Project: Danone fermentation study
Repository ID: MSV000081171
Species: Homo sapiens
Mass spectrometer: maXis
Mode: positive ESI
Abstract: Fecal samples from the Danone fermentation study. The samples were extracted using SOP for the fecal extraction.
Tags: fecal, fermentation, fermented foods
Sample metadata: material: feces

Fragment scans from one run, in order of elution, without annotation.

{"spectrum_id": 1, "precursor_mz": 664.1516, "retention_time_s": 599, "peak_mz": [81.0320,87.0448,117.0910,175.1322,186.1246,305.8767,309.2789,389.2479,447.2964,505.3341], "ab": [37,43,100,44,37,44,34,51,41,33]}

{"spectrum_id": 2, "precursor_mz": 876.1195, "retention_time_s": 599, "peak_mz": [337.1042,533.2512,594.2813,856.5829,872.5822,873.0826,873.5972,874.1015,874.5922,876.1175], "ab": [22,19,24,24,76,100,63,77,38,60]}

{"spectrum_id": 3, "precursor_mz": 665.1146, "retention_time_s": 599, "peak_mz": [81.0314,117.0929,175.1353,186.1258,267.1796,309.2813,447.2955,621.4161,663.4614,665.1191], "ab": [83,90,92,100,88,83,87,86,92,93]}

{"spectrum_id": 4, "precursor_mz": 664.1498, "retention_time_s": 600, "peak_mz": [87.0431,117.0904,175.1305,186.1256,215.1474,247.8309,325.2171,389.2467,447.2883,662.6136], "ab": [62,88,65,59,64,81,64,64,100,78]}

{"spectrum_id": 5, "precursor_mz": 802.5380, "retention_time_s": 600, "peak_mz": [87.0439,783.5367,783.8726,784.2015,784.5566,799.2293,799.5465,800.5515,800.8795,802.5460], "ab": [12,15,11,11,9,9,16,22,37,100]}

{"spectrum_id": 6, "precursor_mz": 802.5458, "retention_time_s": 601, "peak_mz": [81.0305,87.0442,117.0898,200.1234,337.0960,783.5355,799.2355,800.5571,800.8809,802.5412], "ab": [13,27,13,10,12,8,11,31,42,100]}

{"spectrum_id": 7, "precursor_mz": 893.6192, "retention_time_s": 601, "peak_mz": [87.0440,531.8361,700.7286,783.8862,784.2288,841.9030,873.0840,891.1428,891.6501,893.6126], "ab": [15,9,9,12,11,10,15,43,29,100]}

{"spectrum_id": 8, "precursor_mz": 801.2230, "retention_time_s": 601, "peak_mz": [87.0444,229.1416,380.7470,389.2543,783.8680,797.5461,798.9085,799.2467,799.5489,801.2328], "ab": [100,55,29,29,61,31,41,39,82,84]}

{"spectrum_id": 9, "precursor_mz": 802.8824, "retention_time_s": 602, "peak_mz": [87.0443,505.3350,783.5470,799.2415,799.5759,800.0422,800.5617,800.8787,801.2181,802.8858], "ab": [24,9,19,11,13,8,23,29,42,100]}

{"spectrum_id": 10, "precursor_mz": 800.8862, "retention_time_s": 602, "peak_mz": [81.0318,87.0443,99.0801,199.1264,203.1258,233.1806,795.5442,796.5632,797.2048,799.2386], "ab": [30,100,21,28,35,40,24,32,25,38]}

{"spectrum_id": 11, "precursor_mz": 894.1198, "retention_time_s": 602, "peak_mz": [87.0457,175.1342,271.2192,841.5838,842.2520,842.6011,891.1450,891.6373,892.1519,894.1219], "ab": [28,13,12,18,16,19,26,44,22,100]}

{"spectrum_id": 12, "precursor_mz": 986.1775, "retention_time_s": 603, "peak_mz": [87.0440,117.0923,563.3782,621.4252,965.6527,966.1512,966.6735,983.6960,984.2123,986.1856], "ab": [35,15,11,11,12,20,14,16,13,100]}

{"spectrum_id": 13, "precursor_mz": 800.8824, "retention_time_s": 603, "peak_mz": [87.0452,101.0704,101.0957,175.1317,298.8806,337.1053,350.2149,798.8935,799.2377,800.8870], "ab": [63,16,13,15,15,38,15,30,27,100]}

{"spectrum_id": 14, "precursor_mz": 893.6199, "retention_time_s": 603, "peak_mz": [157.1232,175.1371,186.1238,337.0977,783.5606,783.8909,841.5825,841.9260,891.1535,893.6247], "ab": [6,7,7,7,7,8,6,9,9,100]}

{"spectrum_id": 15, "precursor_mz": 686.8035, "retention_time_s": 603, "peak_mz": [190.9051,272.2672,305.2041,420.2325,667.4493,667.7839,668.1392,679.4722,684.4359,686.7936], "ab": [27,24,29,28,94,100,26,28,29,97]}

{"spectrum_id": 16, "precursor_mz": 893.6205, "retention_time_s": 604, "peak_mz": [87.0409,337.1064,496.3564,815.0372,841.5869,841.9233,842.2466,891.1333,891.6583,893.6171], "ab": [6,6,5,5,18,5,15,13,14,100]}

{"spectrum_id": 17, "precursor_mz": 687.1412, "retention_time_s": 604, "peak_mz": [117.0917,190.9011,215.1509,666.7780,667.4620,667.7894,668.1188,684.8250,685.3340,685.4391], "ab": [18,15,13,11,30,36,13,14,14,100]}

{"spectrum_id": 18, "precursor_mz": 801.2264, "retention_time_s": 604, "peak_mz": [81.0323,87.0434,157.1211,175.1287,342.2147,417.2497,525.8623,796.5547,799.4827,801.2195], "ab": [32,49,22,21,21,20,20,21,19,100]}

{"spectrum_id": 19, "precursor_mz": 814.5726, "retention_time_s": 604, "peak_mz": [433.2062,447.2172,507.2664,534.2642,535.2025,535.2705,536.2746,812.5587,813.0504,814.5697], "ab": [10,15,19,29,10,100,27,15,10,75]}

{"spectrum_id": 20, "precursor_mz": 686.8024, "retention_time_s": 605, "peak_mz": [117.0911,186.1252,247.8290,667.4518,667.7892,683.4431,683.9605,684.4783,685.1552,686.8005], "ab": [21,9,15,10,40,13,10,9,10,100]}

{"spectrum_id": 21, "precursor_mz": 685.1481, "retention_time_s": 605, "peak_mz": [87.0434,117.0924,175.1359,186.1238,337.1064,667.4600,680.1437,682.1395,683.4440,685.1391], "ab": [49,74,56,44,100,45,47,44,81,45]}

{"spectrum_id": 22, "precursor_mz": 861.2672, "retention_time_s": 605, "peak_mz": [87.0425,201.1267,273.1992,802.2203,803.2289,858.5956,858.9230,859.2656,859.6082,861.2627], "ab": [15,13,13,14,16,26,15,30,22,100]}

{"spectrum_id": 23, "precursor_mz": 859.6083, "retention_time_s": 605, "peak_mz": [549.4231,699.4838,802.2144,802.8682,803.2017,803.5317,803.8762,856.9348,857.2999,857.5618], "ab": [63,45,50,100,88,42,50,51,49,61]}

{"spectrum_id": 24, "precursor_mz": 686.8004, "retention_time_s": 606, "peak_mz": [101.0721,115.0742,186.1225,643.4341,667.4702,667.8063,668.1251,683.9482,684.8057,686.8018], "ab": [9,9,9,9,15,18,10,11,9,100]}

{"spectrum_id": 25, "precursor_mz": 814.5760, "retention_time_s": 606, "peak_mz": [447.2238,507.2724,508.2827,534.2653,535.2701,536.2791,537.2700,812.5639,813.0734,814.5644], "ab": [12,15,13,25,98,39,11,13,18,100]}

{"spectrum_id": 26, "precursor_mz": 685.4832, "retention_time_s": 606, "peak_mz": [87.0434,101.0964,186.1346,261.1730,273.1855,366.1378,667.4582,667.7817,683.4552,685.4880], "ab": [63,74,52,48,74,56,71,63,62,100]}

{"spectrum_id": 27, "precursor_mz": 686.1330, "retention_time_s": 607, "peak_mz": [81.0291,117.0906,186.1243,233.1753,247.8282,273.1893,437.2787,679.4730,684.4613,686.1257], "ab": [17,19,18,19,11,11,13,13,13,100]}

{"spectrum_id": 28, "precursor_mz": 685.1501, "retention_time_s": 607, "peak_mz": [81.0326,117.0910,186.1257,291.2187,313.1966,331.2313,389.2513,667.4544,679.4621,683.4398], "ab": [78,93,95,57,60,65,54,72,100,72]}

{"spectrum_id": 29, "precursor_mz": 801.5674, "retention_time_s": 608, "peak_mz": [87.0446,175.1358,200.1206,257.1651,313.1977,750.5069,765.4918,787.2356,799.5594,799.9138], "ab": [100,35,34,27,32,28,28,33,51,73]}

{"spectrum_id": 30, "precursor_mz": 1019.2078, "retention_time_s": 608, "peak_mz": [117.0932,661.4543,811.2122,1015.2097,1015.7036,1016.2039,1016.7330,1017.2239,1017.6913,1019.2120], "ab": [7,6,5,7,5,8,16,15,44,100]}
